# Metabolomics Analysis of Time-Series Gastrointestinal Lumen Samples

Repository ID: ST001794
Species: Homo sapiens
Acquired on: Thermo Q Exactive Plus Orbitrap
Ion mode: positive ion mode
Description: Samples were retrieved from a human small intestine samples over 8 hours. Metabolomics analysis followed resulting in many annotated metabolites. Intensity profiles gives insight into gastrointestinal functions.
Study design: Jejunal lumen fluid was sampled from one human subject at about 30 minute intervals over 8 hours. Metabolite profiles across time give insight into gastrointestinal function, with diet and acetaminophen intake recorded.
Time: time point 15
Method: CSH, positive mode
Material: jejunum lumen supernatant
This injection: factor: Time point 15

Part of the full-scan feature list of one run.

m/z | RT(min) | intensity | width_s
369.353 | 3.07 | 2.6e5 | 2
855.580 | 3.07 | 2.4e5 | 2
271.264 | 3.07 | 1.7e5 | 2
336.252 | 3.07 | 1.5e5 | 4
429.254 | 3.08 | 3.0e5 | 3
552.405 | 3.08 | 2.7e5 | 2
511.285 | 3.08 | 2.1e5 | 2
798.703 | 3.08 | 1.9e5 | 3
390.359 | 3.08 | 1.3e5 | 3
425.242 | 3.08 | 1.3e5 | 3
565.230 | 3.09 | 2.3e5 | 4
503.259 | 3.09 | 1.5e5 | 3
343.333 | 3.10 | 2.1e5 | 19
332.296 | 3.10 | 2.1e5 | 2
341.318 | 3.11 | 2.0e5 | 4
214.113 | 3.11 | 1.5e5 | 11
474.381 | 3.11 | 2.6e5 | 3
395.278 | 3.11 | 1.8e5 | 3
214.030 | 3.12 | 4.9e5 | 5
131.163 | 3.12 | 4.2e5 | 13
446.349 | 3.12 | 3.5e5 | 3
451.305 | 3.12 | 3.3e5 | 3
430.915 | 3.12 | 2.3e5 | 5
283.276 | 3.12 | 1.8e5 | 18
214.958 | 3.12 | 1.4e5 | 16
288.923 | 3.13 | 4.8e5 | 6
356.911 | 3.13 | 2.6e5 | 5
487.403 | 3.13 | 2.0e5 | 2
278.894 | 3.13 | 1.8e5 | 5
214.144 | 3.14 | 3.3e5 | 3
220.935 | 3.14 | 2.5e5 | 5
188.055 | 3.14 | 2.3e5 | 7
158.965 | 3.14 | 1.8e5 | 6
196.162 | 3.14 | 1.4e5 | 5
346.882 | 3.14 | 1.6e5 | 5
138.128 | 3.14 | 1.3e5 | 14
362.928 | 3.15 | 2.5e5 | 6
365.341 | 3.15 | 1.6e5 | 2
225.210 | 3.15 | 1.4e5 | 5
172.207 | 3.15 | 1.2e5 | 7
